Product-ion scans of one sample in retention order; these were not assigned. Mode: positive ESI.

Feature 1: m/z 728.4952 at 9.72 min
117.0907 = 4 | 175.1350 = 4 | 563.3718 = 6 | 728.4968 = 100

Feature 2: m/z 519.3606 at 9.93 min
116.0533 = 8 | 120.0778 = 18 | 124.9994 = 5 | 166.0885 = 16 |
174.0935 = 8 | 184.0736 = 28 | 206.0674 = 8 | 266.2845 = 5 |
268.3039 = 19 | 269.3020 = 10 | 309.2596 = 10 | 326.2867 = 100 |
327.2947 = 21 | 328.2932 = 12 | 370.3431 = 6 | 416.3508 = 14 |
417.3570 = 7 | 502.3365 = 13 | 519.3594 = 51

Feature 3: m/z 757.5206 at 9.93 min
117.0908 = 6 | 184.0735 = 58 | 244.1695 = 4 | 315.2878 = 5 |
337.2745 = 4 | 447.3029 = 6 | 757.5155 = 100

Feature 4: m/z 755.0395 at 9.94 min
117.0931 = 14 | 184.0734 = 100 | 447.2949 = 16 | 505.3316 = 20

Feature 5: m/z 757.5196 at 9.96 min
184.0746 = 76 | 284.8151 = 6 | 563.3702 = 5 | 737.5054 = 7 |
757.5163 = 100

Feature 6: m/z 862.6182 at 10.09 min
252.2715 = 7 | 264.2694 = 100 | 265.2729 = 19 | 282.2782 = 13 |
283.2848 = 3 | 490.4965 = 4 | 502.4996 = 14 | 503.5019 = 6 |
504.5085 = 4 | 520.5093 = 86 | 521.5133 = 29 | 522.5157 = 6 |
538.5206 = 2 | 844.6133 = 15 | 845.6150 = 8 | 846.6230 = 3

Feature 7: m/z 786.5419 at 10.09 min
117.0935 = 2 | 184.0741 = 100 | 185.0790 = 5 | 215.1527 = 2 |
389.2390 = 3 | 447.2890 = 3 | 679.4607 = 2 | 784.5823 = 2 |
786.5397 = 76

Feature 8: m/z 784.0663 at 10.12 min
117.0933 = 6 | 175.1371 = 5 | 184.0739 = 100 | 185.0739 = 5 |
233.1741 = 8 | 389.2503 = 5 | 447.2904 = 5 | 505.3365 = 4 |
621.4255 = 8

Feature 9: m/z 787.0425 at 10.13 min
184.0732 = 100 | 185.0748 = 7 | 190.9010 = 2 | 233.1736 = 3 |
284.8174 = 5 | 447.2868 = 3 | 505.3304 = 2 | 563.3724 = 3 |
603.5394 = 2 | 679.4587 = 3 | 785.5286 = 16 | 787.0404 = 90

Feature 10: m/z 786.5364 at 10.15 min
157.1036 = 3 | 184.0735 = 100 | 185.0754 = 2 | 186.1248 = 3 |
284.8114 = 3 | 786.5372 = 59

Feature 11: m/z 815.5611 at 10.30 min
184.0738 = 9 | 244.1666 = 3 | 337.1076 = 4 | 389.2527 = 3 |
447.2922 = 4 | 505.3450 = 4 | 563.3704 = 4 | 621.4222 = 4 |
675.6288 = 2 | 679.4575 = 2 | 737.5054 = 3 | 815.5590 = 100

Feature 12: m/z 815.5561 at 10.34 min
175.1341 = 2 | 184.0735 = 8 | 186.1305 = 3 | 284.8105 = 2 |
389.2593 = 3 | 447.2911 = 3 | 563.3798 = 2 | 621.4174 = 2 |
675.6284 = 3 | 679.4542 = 2 | 737.4915 = 2 | 795.5365 = 3 |
815.5606 = 100

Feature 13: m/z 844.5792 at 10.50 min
184.0736 = 5 | 186.1253 = 6 | 190.9057 = 4 | 291.2208 = 2 |
447.2928 = 5 | 505.3280 = 6 | 563.3801 = 4 | 679.4603 = 3 |
701.6483 = 3 | 844.5836 = 100

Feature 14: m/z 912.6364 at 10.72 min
190.9026 = 4 | 912.6382 = 100

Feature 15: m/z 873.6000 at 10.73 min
99.0801 = 2 | 175.1356 = 3 | 190.9026 = 3 | 447.2859 = 3 |
563.3787 = 3 | 575.5027 = 3 | 621.4178 = 4 | 679.4695 = 3 |
737.4952 = 2 | 873.6031 = 100

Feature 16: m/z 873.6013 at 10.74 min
117.0922 = 4 | 157.1216 = 2 | 175.1327 = 3 | 186.1221 = 4 |
190.9020 = 4 | 505.3384 = 3 | 563.3846 = 5 | 575.4955 = 3 |
679.4501 = 3 | 737.4979 = 2 | 853.5862 = 4 | 873.5997 = 100

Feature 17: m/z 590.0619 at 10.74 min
587.5554 = 8 | 590.0626 = 100

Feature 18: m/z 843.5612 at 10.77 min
649.4101 = 4 | 843.5546 = 100

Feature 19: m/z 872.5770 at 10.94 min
200.1217 = 4 | 316.2047 = 3 | 417.2458 = 5 | 475.2852 = 3 |
533.3235 = 4 | 533.4241 = 3 | 591.3804 = 5 | 707.4731 = 3 |
870.0943 = 5 | 870.5888 = 4 | 872.5759 = 100

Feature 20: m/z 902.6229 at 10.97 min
117.0917 = 2 | 157.1040 = 4 | 505.3465 = 3 | 563.3759 = 2 |
601.5145 = 4 | 621.4235 = 4 | 679.4542 = 5 | 737.5035 = 3 |
795.5168 = 2 | 902.6213 = 100

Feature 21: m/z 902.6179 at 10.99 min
215.1455 = 7 | 250.2574 = 4 | 264.2676 = 5 | 389.2483 = 7 |
505.3333 = 4 | 562.5605 = 7 | 563.3740 = 3 | 601.5224 = 4 |
621.4348 = 3 | 795.5490 = 5 | 902.6183 = 100

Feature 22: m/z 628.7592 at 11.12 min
190.9021 = 7 | 319.2241 = 5 | 438.7772 = 4 | 447.2940 = 4 |
467.3118 = 5 | 628.7599 = 100

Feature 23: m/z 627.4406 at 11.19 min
371.2538 = 46 | 380.2411 = 73 | 447.2953 = 71 | 448.3024 = 45 |
467.3100 = 86 | 505.3311 = 44 | 624.0304 = 100 | 624.4170 = 73

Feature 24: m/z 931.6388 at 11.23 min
157.1250 = 7 | 326.0644 = 4 | 447.2897 = 3 | 475.2845 = 4 |
533.3487 = 3 | 563.3914 = 3 | 591.3683 = 3 | 707.4395 = 4 |
737.4877 = 4 | 762.5150 = 6 | 763.5285 = 3 | 765.5145 = 4 |
931.6381 = 100

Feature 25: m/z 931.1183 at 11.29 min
99.0777 = 3 | 117.0929 = 4 | 164.0121 = 3 | 475.2969 = 3 |
533.3306 = 3 | 591.3832 = 2 | 649.4041 = 4 | 707.4569 = 4 |
765.4891 = 5 | 823.5416 = 2 | 908.1305 = 3 | 928.1356 = 3 |
931.1182 = 100

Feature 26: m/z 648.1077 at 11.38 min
313.1953 = 3 | 389.2572 = 4 | 447.2899 = 4 | 467.3179 = 3 |
505.3333 = 3 | 525.8494 = 3 | 554.3708 = 3 | 621.4279 = 3 |
648.1059 = 100

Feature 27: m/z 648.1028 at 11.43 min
117.0922 = 2 | 175.1327 = 2 | 351.2230 = 2 | 380.2528 = 2 |
389.2509 = 4 | 409.2672 = 2 | 438.2905 = 2 | 448.2876 = 2 |
467.3102 = 2 | 467.8146 = 2 | 475.2816 = 2 | 496.3351 = 2 |
505.3308 = 2 | 506.3431 = 2 | 510.3291 = 2 | 554.3664 = 3 |
564.3799 = 2 | 586.5143 = 4 | 587.4656 = 3 | 587.5186 = 3 |
632.7739 = 2 | 648.1057 = 100

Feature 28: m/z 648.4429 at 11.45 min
117.0890 = 2 | 351.2251 = 2 | 380.7533 = 2 | 389.2625 = 2 |
409.2720 = 2 | 438.2867 = 2 | 447.2940 = 4 | 496.3365 = 2 |
505.3333 = 3 | 563.3718 = 2 | 586.5129 = 2 | 587.5231 = 3 |
621.4042 = 2 | 633.0757 = 2 | 648.4402 = 100

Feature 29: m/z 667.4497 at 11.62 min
452.2896 = 6 | 613.4796 = 5 | 667.4477 = 100

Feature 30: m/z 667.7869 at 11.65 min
295.1013 = 3 | 409.2639 = 3 | 423.2617 = 3 | 447.2935 = 3 |
452.7922 = 3 | 467.8123 = 3 | 496.3315 = 2 | 510.8333 = 3 |
652.1054 = 3 | 666.0132 = 3 | 667.7855 = 100

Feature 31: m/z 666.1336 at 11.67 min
157.1220 = 49 | 380.2387 = 50 | 409.2679 = 51 | 417.2448 = 43 |
423.2640 = 48 | 438.2783 = 46 | 447.2931 = 100 | 475.2947 = 44 |
622.4268 = 42 | 651.4425 = 49 | 651.7712 = 64 | 662.7973 = 58 |
663.1072 = 50 | 663.4584 = 38 | 664.4561 = 38

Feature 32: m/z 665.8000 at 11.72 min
87.0449 = 57 | 115.0762 = 56 | 135.0001 = 51 | 244.1664 = 57 |
313.1989 = 57 | 322.2073 = 93 | 389.2493 = 47 | 409.2650 = 86 |
438.2869 = 82 | 447.2929 = 62 | 467.8172 = 69 | 475.2982 = 63 |
496.3466 = 54 | 505.3332 = 96 | 606.5323 = 56 | 607.5431 = 92 |
649.4036 = 46 | 651.7715 = 100 | 652.1036 = 52 | 662.7672 = 66 |
663.5550 = 74

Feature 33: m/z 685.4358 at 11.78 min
685.4360 = 100

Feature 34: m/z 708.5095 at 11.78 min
439.2039 = 4 | 440.2113 = 3 | 495.1960 = 2 | 495.2658 = 52 |
496.2695 = 21 | 497.2768 = 3 | 551.3290 = 91 | 552.3326 = 33 |
553.3393 = 5 | 607.3922 = 100 | 608.3973 = 46 | 609.3981 = 10 |
639.4939 = 2 | 663.4549 = 98 | 664.4572 = 37 | 665.4618 = 10 |
708.5088 = 5

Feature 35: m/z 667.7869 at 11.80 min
327.0687 = 3 | 383.1472 = 4 | 384.1477 = 4 | 439.2013 = 11 |
440.2087 = 11 | 495.2702 = 16 | 496.2682 = 42 | 496.3320 = 3 |
497.2718 = 14 | 498.2740 = 4 | 551.3373 = 7 | 552.3304 = 50 |
553.3353 = 12 | 554.3387 = 4 | 607.3940 = 5 | 608.3908 = 24 |
609.4000 = 12 | 610.4024 = 3 | 664.4532 = 9 | 665.4691 = 6 |
667.7878 = 100

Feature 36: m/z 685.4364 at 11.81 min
685.4360 = 100

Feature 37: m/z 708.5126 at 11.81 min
439.2038 = 10 | 440.2061 = 2 | 495.2669 = 77 | 496.2713 = 23 |
497.2721 = 4 | 551.3304 = 93 | 552.3311 = 28 | 553.3307 = 6 |
607.3913 = 100 | 608.3963 = 44 | 609.3958 = 9 | 663.4540 = 95 |
664.4584 = 43 | 665.4592 = 13 | 708.5190 = 2

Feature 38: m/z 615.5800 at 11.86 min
613.5400 = 1 | 615.5806 = 100

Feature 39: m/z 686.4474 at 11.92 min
423.2631 = 2 | 475.2944 = 3 | 510.3317 = 4 | 533.3342 = 2 |
563.3677 = 2 | 615.4911 = 4 | 655.4383 = 2 | 670.7905 = 3 |
671.1162 = 4 | 671.4472 = 4 | 683.4453 = 4 | 686.4488 = 100

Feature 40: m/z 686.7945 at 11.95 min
90.9764 = 4 | 258.8337 = 2 | 467.3056 = 3 | 481.8092 = 3 |
496.3232 = 3 | 615.4261 = 3 | 615.4943 = 31 | 616.4980 = 29 |
617.5071 = 8 | 670.7829 = 3 | 671.7818 = 3 | 684.4374 = 3 |
686.7953 = 100

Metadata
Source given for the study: food metagenome
Mass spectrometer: maXis
Preparation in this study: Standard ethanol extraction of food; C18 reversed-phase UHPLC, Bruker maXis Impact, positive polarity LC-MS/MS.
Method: C18 RP-UHPLC, maXis Impact, positive LC-MS/MS
Extract: ethanol
Material: Mexican_style_pork_stew_no_potatoes_tomato_based_sauce_mixture_cerdo_guisado_sin_papas
Title: GFOP - Food - Plate13 complex
